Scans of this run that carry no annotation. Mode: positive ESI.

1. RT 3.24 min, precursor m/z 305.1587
184.020	2
193.076	6
194.085	12
196.092	2
211.086	3
226.074	7
275.050	11
277.048	3
303.027	6
305.158	100

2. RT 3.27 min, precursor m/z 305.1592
193.076	4
194.084	9
195.089	6
211.085	2
226.075	7
227.078	3
275.048	10
276.051	2
303.026	6
305.158	100

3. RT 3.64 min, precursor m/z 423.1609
233.070	4
277.097	4
305.157	15
363.163	48
364.167	14
365.165	4
421.170	100
423.165	7

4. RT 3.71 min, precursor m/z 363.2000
303.139	6
361.146	24
363.200	100

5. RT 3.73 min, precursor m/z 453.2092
393.210	34
394.215	12
451.216	100
453.212	27

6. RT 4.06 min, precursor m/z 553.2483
117.960	2
437.233	5
495.243	20
496.245	6
497.245	2
553.248	100

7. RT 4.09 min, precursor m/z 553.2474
115.961	4
495.241	17
496.250	9
553.250	100

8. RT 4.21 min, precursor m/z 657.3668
654.341	1
657.367	100

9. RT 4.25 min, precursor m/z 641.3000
583.296	12
639.316	4
641.299	100

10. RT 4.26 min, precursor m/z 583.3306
581.312	3
583.330	100

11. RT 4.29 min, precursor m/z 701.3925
698.375	2
701.394	100

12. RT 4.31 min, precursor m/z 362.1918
233.071	33
359.673	33
362.190	100

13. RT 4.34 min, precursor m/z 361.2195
361.219	100

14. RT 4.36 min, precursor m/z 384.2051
381.700	18
384.204	100

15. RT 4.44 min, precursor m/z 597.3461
221.076	5
595.330	4
597.344	100

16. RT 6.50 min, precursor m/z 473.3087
135.041	5
161.098	6
431.261	10
473.308	100

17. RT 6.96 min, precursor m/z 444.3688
99.043	11
109.101	10
133.099	7
137.134	9
245.224	10
263.237	20
307.263	100
308.266	21
325.272	13
444.369	52

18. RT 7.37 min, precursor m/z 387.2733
136.922	9
154.934	5
254.246	14
268.265	11
269.267	4
387.273	100

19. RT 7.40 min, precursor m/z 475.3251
218.059	3
396.111	4
432.130	3
475.324	100

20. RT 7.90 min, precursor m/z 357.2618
95.084	4
282.276	5
296.295	100
297.298	31
298.297	5
357.260	21

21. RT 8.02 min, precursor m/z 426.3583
109.099	6
149.136	5
307.264	30
308.269	12
322.311	100
323.312	36
324.317	9
426.359	7

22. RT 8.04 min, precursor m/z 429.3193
135.116	4
307.264	9
322.309	7
323.314	14
324.316	7
429.319	100

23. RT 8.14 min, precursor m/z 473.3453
115.962	8
183.069	4
213.932	7
287.164	6
470.340	4
473.344	100

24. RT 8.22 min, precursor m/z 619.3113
177.113	2
499.356	9
500.366	4
539.363	3
540.359	2
617.373	3
619.310	100

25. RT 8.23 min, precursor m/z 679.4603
677.364	1
679.460	100

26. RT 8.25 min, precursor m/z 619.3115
133.088	2
257.253	2
499.360	9
500.356	3
539.356	4
617.373	5
619.310	100

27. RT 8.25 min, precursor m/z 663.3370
543.384	5
544.387	2
561.405	2
563.406	2
661.399	2
663.337	100

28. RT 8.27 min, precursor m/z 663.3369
543.384	4
661.396	2
661.438	2
663.336	100

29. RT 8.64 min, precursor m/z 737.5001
133.085	1
737.500	100

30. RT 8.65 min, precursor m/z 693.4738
133.083	1
693.475	100

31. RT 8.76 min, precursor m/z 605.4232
604.393	7
605.425	100

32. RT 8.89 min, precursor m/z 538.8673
133.088	60
144.076	62
166.092	29
177.112	100
221.138	52
289.163	40
399.264	31

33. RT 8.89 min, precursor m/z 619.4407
189.159	4
619.439	100

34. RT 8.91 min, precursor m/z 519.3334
133.088	10
144.076	9
177.114	9
181.000	5
188.102	8
289.154	5
334.185	6
516.320	5
517.374	27
519.331	100

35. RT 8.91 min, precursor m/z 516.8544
133.085	100
144.078	52
166.090	57
221.139	57
289.164	50
311.291	60
333.187	83
377.216	56
430.382	38
515.336	38

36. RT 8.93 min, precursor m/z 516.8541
133.086	100
144.076	36
177.112	55
221.139	59
289.157	49
333.190	33
377.214	70

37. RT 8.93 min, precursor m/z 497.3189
144.078	8
177.114	14
289.161	5
333.190	10
497.319	100

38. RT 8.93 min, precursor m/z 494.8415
133.087	95
144.078	49
166.088	35
177.111	100
289.160	33
333.184	49
377.216	47
427.214	32
463.250	33
472.304	28

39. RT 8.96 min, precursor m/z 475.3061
133.088	18
144.074	16
177.108	12
221.143	12
282.277	16
311.295	9
377.208	12
473.347	35
475.306	100

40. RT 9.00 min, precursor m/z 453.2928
451.291	11
453.292	100

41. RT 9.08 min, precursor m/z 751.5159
177.113	2
751.516	100

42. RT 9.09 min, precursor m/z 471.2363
142.940	14
283.264	6
391.280	6
471.237	100

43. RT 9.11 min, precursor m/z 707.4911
707.490	100

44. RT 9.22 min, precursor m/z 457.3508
135.043	8
308.296	14
337.312	10
339.327	12
340.326	7
457.349	100

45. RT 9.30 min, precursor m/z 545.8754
133.086	100
134.092	38
166.089	37
175.097	30
177.115	82
221.140	68
289.159	50
333.187	44
377.217	35
457.303	28

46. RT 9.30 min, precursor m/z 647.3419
527.394	7
528.393	3
647.342	100

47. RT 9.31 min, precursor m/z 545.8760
102.070	39
133.085	80
144.075	79
166.090	71
177.113	79
221.140	37
289.160	59
333.188	100
377.212	70
525.283	45

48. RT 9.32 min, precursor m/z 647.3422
527.389	6
528.395	3
645.401	2
647.342	100

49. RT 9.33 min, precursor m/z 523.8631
133.086	67
144.077	100
166.089	24
177.113	73
178.113	27
333.191	58
375.207	27
377.215	43
378.225	27
421.244	40

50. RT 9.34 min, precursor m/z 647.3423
239.087	1
527.396	6
567.392	2
645.406	1
647.343	100

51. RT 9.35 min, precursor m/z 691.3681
571.420	4
573.421	2
590.439	1
611.412	1
691.369	100

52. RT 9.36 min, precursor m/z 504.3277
133.083	5
166.088	4
177.113	7
221.140	5
289.164	5
333.186	6
377.212	10
481.255	5
501.367	11
504.327	100

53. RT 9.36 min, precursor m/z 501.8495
102.066	40
133.086	100
146.094	56
166.090	62
177.112	86
188.101	45
333.190	81
399.268	45
437.235	45
481.268	43

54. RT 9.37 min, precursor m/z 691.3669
571.418	6
691.368	100

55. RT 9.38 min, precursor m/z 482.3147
133.085	7
144.076	10
166.088	5
177.112	9
333.189	4
377.215	5
378.225	4
463.246	5
479.797	5
482.314	100

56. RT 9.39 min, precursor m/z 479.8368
133.085	92
144.074	31
177.112	100
221.138	68
289.165	36
333.189	54
334.193	37
377.215	34
399.262	31
435.223	33

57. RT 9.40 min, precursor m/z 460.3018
133.086	11
144.081	8
377.219	8
457.797	8
460.301	100

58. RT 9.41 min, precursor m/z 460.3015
133.085	6
144.075	7
177.112	5
221.137	5
243.121	5
289.154	6
377.214	9
437.249	5
460.301	100

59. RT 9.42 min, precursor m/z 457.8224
133.087	100
177.113	95
210.112	47
331.176	52
333.190	45
375.193	45
377.215	44
413.284	47
437.238	52

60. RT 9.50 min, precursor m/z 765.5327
765.534	100

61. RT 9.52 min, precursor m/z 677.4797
677.480	100

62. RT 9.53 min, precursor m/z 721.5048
720.454	2
721.506	100

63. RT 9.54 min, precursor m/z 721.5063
720.781	1
721.417	1
721.506	100

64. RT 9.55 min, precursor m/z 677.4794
677.480	100
677.941	2

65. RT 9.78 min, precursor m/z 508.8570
133.085	88
144.078	73
166.087	54
177.111	100
188.103	37
333.185	36
375.202	34
377.215	56
427.337	44
428.347	36

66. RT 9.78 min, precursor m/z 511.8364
133.083	13
177.109	16
511.837	100

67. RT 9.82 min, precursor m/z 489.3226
133.084	21
144.074	8
166.087	6
177.111	11
188.099	7
333.178	8
375.190	7
486.306	6
487.372	8
489.323	100

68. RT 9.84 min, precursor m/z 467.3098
166.093	10
467.309	100

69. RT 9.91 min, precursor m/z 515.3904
515.395	100

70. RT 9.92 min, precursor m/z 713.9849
133.086	100
144.074	32
166.090	41
177.112	46
188.102	38
210.114	32
221.137	35
331.170	28
377.213	46
419.235	27

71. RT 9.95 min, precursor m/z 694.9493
133.087	11
144.076	6
166.089	7
177.111	11
265.166	6
289.148	5
333.192	6
691.497	27
692.497	34
694.947	100

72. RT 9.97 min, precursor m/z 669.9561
133.086	85
144.077	73
166.089	46
175.096	28
177.111	100
188.102	44
221.134	28
377.215	26
378.216	22
421.244	41

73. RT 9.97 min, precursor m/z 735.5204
735.522	100
735.996	4

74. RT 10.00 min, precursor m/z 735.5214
735.523	100
735.985	3

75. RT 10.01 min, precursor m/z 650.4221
133.085	4
144.075	5
166.087	3
177.110	5
188.105	2
333.192	3
377.215	3
647.469	57
648.473	43
650.422	100

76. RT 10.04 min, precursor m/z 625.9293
133.086	100
144.076	40
166.090	25
177.110	58
188.102	14
210.114	22
289.162	19
377.214	23
419.226	15
427.303	18

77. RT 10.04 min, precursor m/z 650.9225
144.074	6
647.471	100
648.471	92
650.923	38

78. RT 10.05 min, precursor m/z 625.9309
102.065	40
133.087	100
144.078	56
166.089	41
177.111	96
188.102	36
221.137	35
283.262	43
377.217	50
421.244	44

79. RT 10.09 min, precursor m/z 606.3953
603.444	100
604.448	82
606.394	26

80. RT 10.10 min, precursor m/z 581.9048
133.086	73
144.076	45
146.092	21
166.093	25
177.114	55
221.138	20
283.263	100
333.190	30
377.214	21
441.318	17

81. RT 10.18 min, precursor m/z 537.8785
133.085	100
144.074	54
166.089	35
177.110	65
283.261	28
333.187	41
375.194	24
377.220	29
525.272	25

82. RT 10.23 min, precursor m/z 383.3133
214.252	3
338.375	5
368.391	6
383.313	100

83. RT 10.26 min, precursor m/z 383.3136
212.232	1
214.252	4
215.263	1
383.313	100

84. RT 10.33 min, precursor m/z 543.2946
142.938	5
423.341	3
541.401	5
543.292	100

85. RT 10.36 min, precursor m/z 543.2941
543.294	100
543.381	5

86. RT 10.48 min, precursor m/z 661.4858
661.485	100

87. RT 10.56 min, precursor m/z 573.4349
571.410	2
573.434	100

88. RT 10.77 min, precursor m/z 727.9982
133.087	59
144.076	100
155.099	35
166.087	72
177.112	56
188.103	45
210.116	44
221.139	66
232.124	34
377.212	34

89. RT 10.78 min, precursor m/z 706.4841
133.086	91
144.077	100
177.112	64
188.105	49
221.136	78
289.158	56
377.217	38
463.256	46

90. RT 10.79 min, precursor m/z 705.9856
133.085	50
144.078	100
166.092	48
177.114	53
188.104	25
221.136	33
232.131	30
333.192	24
378.210	26
421.245	25

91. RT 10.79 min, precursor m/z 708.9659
144.076	9
166.090	10
177.110	8
188.103	6
421.241	4
707.455	6
708.965	100

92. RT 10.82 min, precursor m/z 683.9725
124.080	22
133.085	100
144.077	54
166.088	65
177.112	92
221.140	61
333.184	36
377.213	39
421.248	45
485.344	22

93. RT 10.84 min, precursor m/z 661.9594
133.084	100
144.074	79
166.089	28
177.111	74
188.106	50
221.139	48
333.188	43
377.214	45
421.241	31
657.351	34

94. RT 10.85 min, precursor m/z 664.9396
133.086	7
144.076	7
166.090	9
177.113	11
289.155	5
377.216	8
421.239	4
613.350	4
664.938	100

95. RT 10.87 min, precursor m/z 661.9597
133.085	98
144.076	69
166.089	48
177.113	100
188.102	26
221.138	24
333.191	35
377.216	56
421.241	30
659.472	53

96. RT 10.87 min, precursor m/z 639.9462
117.091	43
133.086	100
166.089	95
177.113	70
188.103	89
221.134	71
232.125	40
333.192	51
377.219	58
613.363	45

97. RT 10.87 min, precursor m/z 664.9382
133.083	13
144.076	10
188.105	10
377.215	10
664.939	100

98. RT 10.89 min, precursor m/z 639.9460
133.086	100
144.077	57
166.089	41
177.112	84
188.104	43
221.140	34
333.190	19
377.215	40
419.224	19
569.317	23

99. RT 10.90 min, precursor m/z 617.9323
133.084	93
134.088	25
144.075	60
177.113	100
178.114	28
188.104	62
421.237	39
465.274	36
613.333	35
615.443	86

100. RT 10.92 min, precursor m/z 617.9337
124.077	26
133.086	100
144.075	74
166.089	58
177.112	93
188.103	37
289.161	41
377.217	38
613.343	42
615.446	65

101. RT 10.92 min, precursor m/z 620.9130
133.086	3
144.077	6
166.086	5
177.111	7
188.102	5
377.212	5
421.238	4
613.338	3
620.912	100

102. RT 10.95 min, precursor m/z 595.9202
117.093	23
124.082	23
133.085	100
144.077	94
166.089	30
177.112	71
188.103	24
333.190	26
377.227	27
469.361	22

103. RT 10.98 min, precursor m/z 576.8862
133.085	17
166.091	8
177.112	13
576.884	100

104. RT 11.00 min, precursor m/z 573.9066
102.063	47
133.086	77
144.078	70
166.089	100
177.110	86
210.117	45
305.154	32
333.184	32
421.250	40
569.306	49

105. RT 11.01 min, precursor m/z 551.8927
133.087	100
144.075	70
166.089	54
177.112	59
221.137	35
333.193	33
377.219	42
421.245	30
526.294	29

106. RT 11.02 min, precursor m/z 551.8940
133.087	90
144.077	59
166.090	44
177.111	100
221.138	32
289.162	34
333.188	42
377.215	38
421.240	53
525.284	34

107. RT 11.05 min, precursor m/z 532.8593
133.086	7
144.074	6
333.187	6
377.219	9
526.297	6
532.858	100

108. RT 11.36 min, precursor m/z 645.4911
642.421	2
645.491	100

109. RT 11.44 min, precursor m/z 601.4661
599.449	5
601.465	100

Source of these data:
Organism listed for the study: Homo sapiens
MS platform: maXis
Preparation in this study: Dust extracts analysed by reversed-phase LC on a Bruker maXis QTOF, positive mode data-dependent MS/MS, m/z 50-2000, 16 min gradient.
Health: no asthma
Material: child mattress dust
Title: Mattress Dust
Keywords: asthma
